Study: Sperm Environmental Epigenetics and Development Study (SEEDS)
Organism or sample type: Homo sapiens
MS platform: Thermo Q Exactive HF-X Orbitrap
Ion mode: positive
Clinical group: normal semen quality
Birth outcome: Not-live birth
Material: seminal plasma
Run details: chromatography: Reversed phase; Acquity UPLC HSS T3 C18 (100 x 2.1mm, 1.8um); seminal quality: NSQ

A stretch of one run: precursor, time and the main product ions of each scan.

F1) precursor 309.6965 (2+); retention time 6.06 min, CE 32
84.0446:10 84.0809:45 110.0712:13 130.0861:12 156.0774:8 255.1792:9 256.1857:31 256.6877:9 264.1833:28 264.6850:7 278.1811:56 278.6812:14 286.6938:7 287.1876:14 309.6966:100 334.2374:22 463.3150:7 489.3061:5

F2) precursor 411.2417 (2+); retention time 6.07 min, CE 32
84.0443:7 84.0808:46 102.0552:5 110.0716:18 129.1022:24 130.0864:7 136.0760:5 147.1134:6 195.0874:6 384.7173:4 392.7139:5 401.7242:17 402.2265:12 402.7272:4 411.2426:100 444.2854:7 462.2988:15 547.3105:5

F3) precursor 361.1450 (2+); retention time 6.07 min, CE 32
86.0963:28 110.0714:100 156.0772:25 201.1225:12 215.0821:11 223.5950:13 224.0893:8 237.5921:9 238.0854:8 246.5983:17 247.0908:14 280.1361:19 294.1355:13 294.6287:15 303.1393:69 303.6355:46 304.1385:11 361.1481:96

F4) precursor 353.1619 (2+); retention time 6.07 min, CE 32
86.0965:19 87.0553:9 88.0393:6 110.0716:69 156.0769:100 157.0805:6 178.0596:6 201.1237:45 229.1158:12 269.1604:9 339.1624:7 343.1629:12 353.1671:65 366.1317:5 414.1980:14 521.2672:7 682.3455:11 683.3506:6

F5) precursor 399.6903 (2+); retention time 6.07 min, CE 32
70.0655:71 70.3739:23 84.0446:33 84.0806:46 86.6488:23 99.9674:24 110.0713:100 235.5216:23 285.1334:47 302.7691:25 480.2955:26

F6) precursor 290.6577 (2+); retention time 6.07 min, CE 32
70.0651:27 84.0443:38 110.0710:98 116.0709:40 120.0817:23 122.9334:15 163.0082:39 181.0180:29 184.2625:18 201.5843:18 208.8843:15 216.8881:21 218.8691:100 220.8821:30 234.8993:19 244.9778:30 251.1463:18 262.9890:66

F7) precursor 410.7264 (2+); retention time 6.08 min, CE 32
81.0695:5 84.0808:29 86.0964:22 91.0539:7 110.0710:20 119.0484:6 129.1021:16 132.1023:12 136.0758:100 137.0794:7 156.0770:7 201.1233:25 247.1290:64 279.0992:22 401.2280:5 401.7224:16 410.7300:10 462.2935:5

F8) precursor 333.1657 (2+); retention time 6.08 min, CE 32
86.0965:33 88.0396:21 110.0715:71 115.0505:11 141.1025:10 155.1182:21 156.0770:100 157.0793:7 183.1130:36 188.0708:16 201.1236:46 269.1608:7 280.6432:7 289.1571:9 289.6543:6 319.0952:8 340.1997:8 437.2142:30

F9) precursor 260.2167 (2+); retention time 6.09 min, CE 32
58.0654:16 60.0812:9 84.0807:19 85.0283:100 112.1126:19 130.0656:14 168.9260:12 171.1007:21 183.9126:19 185.9301:10 201.1111:40 203.9377:14 213.9211:13 213.9595:13 227.9383:21 231.9701:10 251.7075:42 391.3029:12

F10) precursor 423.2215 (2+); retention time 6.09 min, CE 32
70.0651:5 72.0809:42 127.0866:10 142.0859:12 169.0966:5 187.1078:100 188.1110:6 201.1237:10 215.1024:26 229.1186:9 274.1872:5 287.1353:7 316.1747:7 403.2295:22 502.2952:5 532.2712:19 631.3415:30 632.3413:7

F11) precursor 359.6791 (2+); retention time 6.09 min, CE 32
60.0447:9 87.0555:10 101.0711:11 110.0714:29 120.0808:51 144.0812:7 156.0769:47 162.0913:14 173.1285:11 207.1128:100 208.1160:9 235.1069:12 248.1152:6 249.0977:11 266.1244:7 267.1081:17 284.1376:7 484.2528:20

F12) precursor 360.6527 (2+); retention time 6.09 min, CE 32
86.0967:11 110.0715:57 120.0805:15 156.0768:28 207.1132:28 208.1163:17 223.5961:8 238.0865:5 246.5968:13 280.1381:14 294.1340:10 294.6288:8 303.1398:56 303.6405:15 338.1023:6 360.6529:100 485.2592:6 583.2351:7

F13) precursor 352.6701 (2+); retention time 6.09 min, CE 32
86.0966:12 87.0552:9 110.0715:65 156.0769:84 178.0584:6 186.0873:6 201.1232:36 229.1178:9 269.1628:8 295.1559:6 334.1506:6 343.1623:13 352.6703:100 414.1985:15 476.2257:5 521.2703:9 549.2621:7 682.3468:11

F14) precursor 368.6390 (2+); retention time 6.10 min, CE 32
86.0963:50 88.0391:14 109.0633:11 110.0716:100 156.0766:44 201.1249:38 231.5761:21 252.1581:14 254.5851:35 293.6070:18 302.1203:15 311.1267:37 316.1143:10 316.6087:13 351.1240:10 359.6333:22 368.6406:77 397.0800:11

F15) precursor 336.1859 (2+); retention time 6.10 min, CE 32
107.0493:8 110.0715:14 119.0492:13 123.0443:22 147.0441:14 165.0547:18 281.1752:20 281.6740:9 290.1807:20 290.6823:7 304.1783:24 304.6772:11 313.1832:65 313.6843:22 327.1803:19 334.2378:9 336.1866:100 352.2482:12

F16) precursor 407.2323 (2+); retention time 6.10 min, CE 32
70.0651:100 72.0805:14 84.0447:15 86.0962:30 87.0551:38 110.0708:59 112.0859:17 115.0870:13 132.0769:38 148.8376:12 203.1025:90 226.0816:17 239.1505:19 243.1095:34 390.2054:27 472.2955:20 498.2695:15 571.3513:36

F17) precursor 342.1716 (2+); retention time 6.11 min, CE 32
86.0966:39 88.0395:12 110.0714:35 138.0901:4 141.1017:9 156.0771:79 156.1023:7 158.0923:6 183.1140:10 186.0886:8 201.1235:100 202.1254:9 229.1183:8 269.1618:12 340.1973:5 437.2099:6 454.2411:18 455.2433:6

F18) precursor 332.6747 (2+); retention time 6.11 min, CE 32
70.0653:11 86.0964:37 88.0392:22 110.0714:71 115.0507:12 141.1035:12 155.1185:13 156.0770:100 175.1194:16 183.1136:33 201.1242:47 289.1576:12 314.1881:36 314.6940:11 319.0977:12 323.1944:61 323.6955:19 437.2159:32

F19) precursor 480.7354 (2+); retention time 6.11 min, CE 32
72.0809:35 127.0868:8 142.0863:10 169.0976:7 187.1079:100 188.1105:6 215.1028:34 239.1503:6 259.0920:3 373.6872:5 416.1773:4 433.2052:4 532.2729:30 533.2759:5 647.3003:19 648.3032:4 746.3678:21 747.3696:5

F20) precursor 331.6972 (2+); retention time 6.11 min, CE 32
60.0556:8 70.0652:19 110.0716:15 112.0874:11 133.5894:7 136.0754:8 137.0791:8 156.0768:16 156.5924:12 157.1061:7 175.1192:32 304.6809:8 312.1773:31 313.6865:60 314.1899:20 322.6919:100 323.1935:32 331.6977:48

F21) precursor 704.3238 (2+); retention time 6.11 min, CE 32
101.0711:10 110.0715:67 126.0553:17 132.1019:10 138.0544:13 144.0657:14 164.1184:9 186.0761:14 201.1238:18 204.0867:12 209.1399:21 237.1341:13 567.2742:10 704.3300:100 802.4181:18 802.7557:9 856.4349:10 1171.5220:9

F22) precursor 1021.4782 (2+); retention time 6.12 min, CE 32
164.1183:42 209.1397:100 237.1345:54 253.0930:21 334.1517:35 352.1612:36 694.3167:29 903.4048:15 946.3990:14 1012.4568:25 1012.9559:37 1013.4527:15 1096.5568:37 1211.5905:15 1348.6099:44 1349.6113:17 1577.6647:14 1805.7589:17

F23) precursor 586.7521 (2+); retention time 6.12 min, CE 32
84.0442:27 84.0808:25 86.0965:27 101.0707:10 110.0715:89 120.0807:49 129.1020:45 175.1186:11 201.1235:58 253.0923:17 357.6680:13 462.2457:17 472.6983:21 576.2812:10 577.2672:17 581.7867:12 586.7541:100 944.3672:10

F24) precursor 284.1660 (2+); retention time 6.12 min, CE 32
71.2752:2 71.2833:2 86.0963:5 110.0711:4 138.0526:20 156.0773:4 188.0683:100 275.7142:4 302.7913:2

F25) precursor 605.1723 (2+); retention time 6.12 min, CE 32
84.0446:19 84.0809:27 86.0965:100 101.0711:16 110.0715:38 120.0810:25 129.1025:44 136.0758:21 187.1443:35 197.1312:22 215.1392:25 216.0977:17 310.2148:12 691.3307:12 697.0043:46 697.3372:43 697.6708:28 734.6996:15

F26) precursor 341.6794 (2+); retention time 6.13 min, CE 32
50.9140:7 86.0961:36 86.3736:7 88.0400:12 110.0713:36 146.1752:7 155.1209:6 156.0769:75 156.1017:10 158.0938:12 183.1147:13 201.1235:100 269.1635:12 454.2414:18

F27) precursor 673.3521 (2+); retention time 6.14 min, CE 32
129.1023:41 130.0503:8 131.0818:19 147.0768:9 186.1247:10 214.1202:5 217.0802:4 234.1091:12 242.1137:14 419.2276:4 490.2637:7 636.3519:4 642.3521:6 642.8470:4 651.3572:100 651.8587:48 673.3495:33 713.3862:4

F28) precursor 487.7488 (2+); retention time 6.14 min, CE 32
84.0440:5 86.0965:100 88.0394:5 106.0500:15 201.1231:7 219.1343:11 254.1244:8 271.1514:4 322.1418:5 364.6873:9 378.6873:6 478.7441:6 571.2972:5 626.2552:4 643.2800:44 644.2791:10 756.3646:35 757.3661:10

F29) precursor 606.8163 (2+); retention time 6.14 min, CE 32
84.0447:31 84.0810:44 86.0966:36 87.0552:13 88.0394:12 101.0715:14 110.0718:33 129.1024:61 130.0507:11 133.0611:20 136.0756:27 203.1028:18 209.0934:17 231.0984:15 588.7926:22 597.3069:100 597.8046:45 598.3056:18

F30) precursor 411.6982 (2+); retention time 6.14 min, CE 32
70.0654:39 84.0444:17 84.0810:66 100.0763:33 110.0722:44 120.0809:51 128.0708:31 129.1032:13 145.0972:100 166.0627:11 207.1252:19 231.1129:51 235.1195:34 274.1345:34 313.1514:12 402.7298:20 403.1955:14 508.3039:11

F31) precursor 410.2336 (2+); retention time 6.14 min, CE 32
74.0598:28 84.0808:100 110.0720:71 129.1026:72 136.0770:34 302.7706:31 392.2355:62 401.2269:100 401.7284:60 750.6281:28

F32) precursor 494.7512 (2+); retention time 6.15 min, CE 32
70.0653:61 72.0811:27 84.0443:51 84.0807:53 86.0962:35 110.0717:72 120.0807:76 129.1021:50 136.0768:20 156.1024:13 201.1228:100 229.1182:37 334.2020:14 379.2259:58 477.2992:25 526.2691:15 661.3194:14 760.3806:32

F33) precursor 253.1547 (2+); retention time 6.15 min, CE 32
70.0651:31 71.4396:27 72.1389:27 81.0702:33 120.0792:32 160.3513:31 180.1078:40 191.2086:31 235.1321:33 244.1502:100 486.7735:31

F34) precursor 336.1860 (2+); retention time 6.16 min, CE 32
84.0805:15 110.0705:23 119.0490:12 123.0436:20 138.5547:10 147.0433:13 165.0553:16 262.0638:21 263.1651:9 281.1729:20 290.1812:20 304.1789:19 304.6815:12 313.1837:66 313.6806:22 327.1789:16 336.1895:100 352.2477:12

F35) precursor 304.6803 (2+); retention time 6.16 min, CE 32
60.0811:13 81.0700:51 82.0733:28 83.0767:7 84.0445:21 85.0287:18 86.0316:4 99.0806:100 100.0838:56 101.0859:29 130.0500:41 144.1014:4 148.0608:5 244.1258:6 245.1285:23 415.2994:11 417.3181:8 435.3226:6

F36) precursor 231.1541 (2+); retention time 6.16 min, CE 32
55.0546:12 69.0699:10 84.0809:36 86.0961:11 113.0959:10 144.1103:26 151.1176:15 165.1142:13 166.1044:25 173.1127:22 187.1096:10 191.1495:11 200.1540:71 200.6556:15 213.1440:21 222.1492:100 222.6503:27 382.2749:8

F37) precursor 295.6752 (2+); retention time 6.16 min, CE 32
84.0445:51 84.0812:10 85.0287:8 102.0548:12 130.0501:100 148.0607:17 250.8949:5 254.6620:5 272.6727:7 273.1712:5 286.6751:5 332.2240:16 398.2737:5 415.2962:58 416.3014:16 417.3060:15 460.3171:7 462.3343:5

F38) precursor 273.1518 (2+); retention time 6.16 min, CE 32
84.0451:7 110.0716:21 152.0774:6 156.0770:10 176.0951:6 199.0965:10 206.1066:8 208.1041:5 232.1384:17 232.6429:9 241.1436:15 241.6458:7 255.1418:100 255.6424:26 258.9032:8 264.1468:86 264.2105:5 264.6481:23

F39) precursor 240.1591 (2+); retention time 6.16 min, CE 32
55.0546:7 84.0809:16 113.0963:8 144.1107:13 151.1175:8 165.1153:10 166.1035:10 173.1140:12 187.1108:7 200.1541:60 200.6561:15 209.1587:10 222.1491:100 222.6501:24 226.0436:6 231.1546:27 231.6549:8 382.2748:6

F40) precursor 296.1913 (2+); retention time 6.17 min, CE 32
84.0443:39 84.0806:7 85.0288:7 102.0551:6 110.0705:4 130.0502:79 148.0603:11 232.1524:4 265.0190:8 273.1740:6 281.0515:20 283.0304:20 299.0622:100 332.2235:8 398.2763:5 415.2934:35 416.3006:10 417.3120:13

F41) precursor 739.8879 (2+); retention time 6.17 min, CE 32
110.0715:39 120.0810:17 126.0550:12 129.1022:33 130.0500:11 147.0768:17 187.1442:80 215.1394:14 667.9904:92 668.3236:100 668.6562:51 668.9901:16 692.8397:24 693.0953:31 693.3463:17 1001.4750:37 1001.9771:39 1002.4809:25

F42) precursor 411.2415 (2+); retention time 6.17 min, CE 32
70.0653:8 72.0808:8 74.0602:14 84.0444:10 84.0807:48 88.0395:5 110.0717:49 129.1021:24 130.0874:6 136.0766:12 145.0993:6 147.1125:5 195.0866:6 301.1294:6 411.2438:100 444.2850:6 462.2987:15 533.9147:6

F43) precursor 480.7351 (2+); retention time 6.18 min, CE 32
70.0655:8 72.0808:12 84.0447:9 84.0809:100 85.0846:18 86.0966:12 101.1074:15 110.0716:15 120.0819:13 129.1024:20 187.1078:13 193.1711:9 268.1263:15 339.1646:21 351.2369:18 409.1701:17 436.3256:40 462.3022:19

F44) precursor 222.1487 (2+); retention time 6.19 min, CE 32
55.0546:4 69.0701:4 84.0807:14 86.0965:3 144.1098:7 165.1150:4 166.1037:6 173.1134:8 187.1102:4 191.1498:4 200.1538:12 207.0321:7 213.1435:14 213.6468:3 222.1506:24 225.0430:100 227.0215:9 426.2662:4

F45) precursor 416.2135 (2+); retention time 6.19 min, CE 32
72.0809:28 84.0814:4 86.0968:4 110.0718:4 127.0875:9 142.0864:11 169.1002:4 187.1080:100 188.1092:6 215.1020:25 239.1495:5 274.1877:11 287.1330:6 309.1660:4 403.2286:38 404.2332:6 518.2525:16 617.3234:24

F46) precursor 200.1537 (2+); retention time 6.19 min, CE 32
84.0812:17 84.9600:35 86.0963:22 138.1105:23 144.0816:33 151.1174:22 154.9652:20 158.0186:23 159.0147:47 173.0478:56 182.1170:22 183.9117:24 191.0597:18 191.1481:100 191.6499:21 200.1536:74 364.2661:20 382.2780:28

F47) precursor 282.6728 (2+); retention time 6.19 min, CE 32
70.0656:5 81.0701:6 112.0860:4 112.1121:4 161.5982:8 175.1178:4 208.6192:5 217.6241:9 264.6624:33 265.1655:9 267.0062:4 268.9809:5 273.6679:100 274.1686:31 282.6736:40 285.0080:16 300.0620:26 301.0589:16

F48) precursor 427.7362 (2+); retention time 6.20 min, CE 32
65.4221:5 84.0810:100 110.0721:44 116.1148:6 129.1028:28 136.0761:10 139.0855:6 148.1339:7 418.7318:8 419.2233:34 419.7280:13 427.7382:82 449.6592:7 726.3668:10

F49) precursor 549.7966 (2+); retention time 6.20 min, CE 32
84.0445:7 84.0809:34 86.0965:4 101.0711:4 110.0715:12 129.1025:12 133.0613:7 136.0757:13 462.2995:9 483.7692:4 492.7685:3 529.3016:4 532.7681:5 540.7903:5 541.2807:18 541.7812:8 547.3156:5 549.7949:100

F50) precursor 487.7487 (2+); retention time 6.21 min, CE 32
70.0650:13 72.0811:34 84.0805:16 86.0965:29 102.0545:13 110.0712:24 120.0812:28 129.1029:20 156.1021:18 186.1252:20 201.1234:100 229.1181:25 444.2871:20 487.7512:12 532.2756:34 647.2943:14 746.3755:27 747.3665:11

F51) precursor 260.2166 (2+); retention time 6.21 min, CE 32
58.0654:20 71.0855:5 84.0809:23 85.0285:47 98.0966:5 99.0807:6 112.1122:28 157.1172:5 201.1124:20 205.1232:5 214.1698:14 223.1753:7 251.7039:100 252.2054:29 260.2199:28 391.2958:27 392.2999:6 462.3724:6

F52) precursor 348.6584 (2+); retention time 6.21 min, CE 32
70.0653:19 84.0446:27 110.0714:32 120.0809:100 166.0615:15 186.0910:17 195.0880:10 207.1244:8 211.0962:9 219.6083:17 231.1130:96 232.1171:12 235.1189:47 292.1387:7 341.1567:13 351.1419:19 420.2016:9 438.2102:22

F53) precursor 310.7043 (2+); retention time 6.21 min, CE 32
84.0809:41 110.0716:9 130.0863:8 156.0768:6 222.1557:6 256.1860:8 257.1937:18 257.6929:6 265.1912:21 265.6914:6 278.6968:9 279.1891:42 279.6897:13 287.7005:8 288.1949:15 310.7046:100 336.2530:19 491.3223:5

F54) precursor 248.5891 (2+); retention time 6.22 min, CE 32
70.0658:17 84.9598:16 86.0966:26 136.0770:17 169.0623:21 178.0687:20 185.9100:19 187.0737:78 203.5745:45 205.0749:19 212.5779:32 225.0182:23 234.9529:27 239.5848:26 240.0757:16 248.5900:100 328.1185:20 354.1342:17

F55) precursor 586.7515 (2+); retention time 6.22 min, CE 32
84.0448:15 84.0808:16 86.0966:29 110.0714:66 120.0808:33 129.1018:18 175.1188:15 201.1238:84 253.0919:13 357.6694:12 415.1805:12 462.2477:18 472.6968:45 473.1989:17 529.2424:17 586.7545:100 714.3321:16 944.3873:25

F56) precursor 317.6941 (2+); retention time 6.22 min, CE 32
84.0809:55 86.0963:20 110.0709:88 129.1021:21 130.0867:14 147.1130:15 156.0770:23 185.0966:12 266.1606:22 272.2990:10 284.1729:22 297.1900:14 299.6838:25 300.1868:13 308.6877:64 309.1891:19 315.1948:25 317.6942:100

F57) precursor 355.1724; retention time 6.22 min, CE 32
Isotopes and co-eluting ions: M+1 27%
70.0650:1 84.0805:1 100.9168:1 110.0711:2 115.8629:1 120.0808:2 129.1005:1 171.0226:1 243.2988:1 355.1727:100

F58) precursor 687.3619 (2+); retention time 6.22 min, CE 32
120.0810:4 129.1024:17 166.0863:2 187.1446:2 222.1248:2 240.1368:2 261.0607:4 277.1212:2 335.0986:4 479.2126:3 604.8239:4 613.8267:2 615.6450:2 615.9847:2 678.3595:3 678.8487:2 687.3636:100 805.4256:4

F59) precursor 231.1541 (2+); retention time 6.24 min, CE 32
72.0809:67 84.0808:24 84.9601:33 86.0959:25 120.0809:61 144.9978:29 170.9148:24 174.9010:27 183.9127:49 186.0916:31 188.9252:28 192.9093:20 198.9863:35 199.0240:36 203.0165:24 213.1615:68 217.0355:100 389.2812:36

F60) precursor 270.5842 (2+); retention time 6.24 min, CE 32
70.0653:17 86.0965:34 169.0631:17 178.0694:19 187.0728:62 203.5731:34 205.0709:21 212.5788:23 225.0195:18 227.0684:15 239.5845:65 240.0848:17 243.0300:27 248.5898:100 249.0915:20 256.9084:15 310.1114:13 381.1419:12

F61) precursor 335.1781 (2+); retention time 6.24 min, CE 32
107.0492:11 110.0714:15 119.0492:15 123.0441:26 147.0442:19 165.0546:21 261.0617:8 280.1678:15 280.6665:7 289.1732:13 303.1702:24 303.6690:13 312.1755:70 312.6772:23 326.1731:17 332.2216:9 335.1809:100 350.2325:15

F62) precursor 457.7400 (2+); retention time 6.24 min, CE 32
70.0655:16 86.0965:33 110.0716:51 112.1123:30 120.0814:75 129.1026:32 166.0861:31 187.0717:18 204.0978:38 209.1276:14 227.1388:100 255.1345:38 369.1768:19 370.1608:29 384.2128:39 384.7176:14 457.7388:45 604.8218:24

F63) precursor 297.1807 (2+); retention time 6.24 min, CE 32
73.0466:3 87.0554:6 99.0075:3 217.6439:4 226.6488:16 227.1485:5 235.6551:6 258.6574:4 265.0204:7 266.9992:3 274.1780:3 281.0508:21 283.0305:19 288.6706:3 297.1821:3 299.0616:100 300.0618:6 479.3099:4

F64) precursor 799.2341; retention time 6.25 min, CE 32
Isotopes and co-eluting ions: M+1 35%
84.0440:4 84.0803:4 110.0711:8 129.1009:3 799.2333:100

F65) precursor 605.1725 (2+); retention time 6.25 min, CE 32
84.0436:20 84.0807:40 86.0966:46 101.0695:10 110.0713:47 129.1025:86 136.0744:11 147.0749:10 223.1119:11 302.8026:13 590.8187:23 595.8015:16 700.9763:19 1151.2712:11 1169.3300:15 1177.5422:10 1187.3579:100 1188.3274:59

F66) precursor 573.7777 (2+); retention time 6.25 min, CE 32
84.0445:47 84.0809:14 86.0964:17 101.0715:14 110.0715:100 129.1022:20 130.0500:18 136.0754:25 147.0770:19 165.0541:10 182.0812:11 209.1385:15 227.1396:22 569.2914:10 569.5591:13 569.7711:16 570.0214:11 573.7801:19

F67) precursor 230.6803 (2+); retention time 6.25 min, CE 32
72.0807:75 84.0807:43 84.9599:56 86.0960:36 116.0711:65 117.0748:53 144.9963:36 170.9149:30 171.0136:30 182.1001:30 188.9255:51 198.9860:38 199.0250:59 213.1618:80 216.9198:36 217.0333:100 302.8201:32 389.2784:35

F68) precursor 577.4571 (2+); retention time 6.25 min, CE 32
84.0445:66 84.0811:30 86.0966:61 101.0710:19 102.0552:20 110.0717:60 120.0810:21 129.1028:37 130.0494:25 136.0757:56 147.0755:24 185.1663:24 223.1074:100 231.0981:15 251.1013:38 350.1719:16 656.0771:20 718.1004:15

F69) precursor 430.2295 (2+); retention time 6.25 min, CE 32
70.8083:20 72.0808:33 84.0443:44 84.0811:56 86.0962:47 88.0394:45 110.0724:100 128.2299:26 129.1026:36 143.9333:25 201.1236:86 285.5890:25 289.0101:21 631.3447:31

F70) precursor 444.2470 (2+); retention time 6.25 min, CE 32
70.0651:7 74.0603:7 84.0446:26 84.0810:29 86.0962:8 88.0394:26 110.0717:97 129.1021:21 136.0745:7 167.0942:10 181.0619:9 195.0885:11 201.1323:6 244.0925:7 295.1507:7 432.5464:15 444.2444:100 490.2182:25

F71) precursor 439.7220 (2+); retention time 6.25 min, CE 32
70.0652:100 84.0806:10 86.0971:12 110.0706:36 117.0668:11 120.0808:17 127.0870:14 145.0612:15 175.1197:26 217.1340:30 245.1298:10 274.1878:88 358.6930:15 367.6949:90 368.1974:22 461.2043:10 490.2610:28 637.3245:22

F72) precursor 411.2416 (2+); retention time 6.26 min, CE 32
72.0806:15 74.0600:44 81.0696:15 84.0445:14 84.0804:48 86.0961:12 109.2941:13 110.0716:99 113.5139:12 129.1020:30 130.0852:12 136.0755:43 159.6576:13 392.7058:21 405.8773:14 411.2433:100 462.3007:11 740.2566:13

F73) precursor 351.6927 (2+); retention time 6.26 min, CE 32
84.0445:66 86.0965:100 101.0711:23 129.0662:11 132.1021:33 171.1129:18 197.1291:18 213.1111:9 222.1164:8 228.1343:8 242.1505:9 243.1334:15 255.1200:7 297.1557:8 302.6587:7 311.6633:12 315.1650:8 332.1890:7

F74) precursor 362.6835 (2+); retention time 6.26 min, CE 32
86.0965:100 87.1003:3 132.1019:3 143.1180:6 171.1133:8 242.0759:3 324.1287:6 352.1230:3 362.6824:7 370.1318:9 441.1723:4 452.1833:3 453.1702:3 498.1931:14 554.2570:8 594.2504:4 611.2774:29 612.2773:6
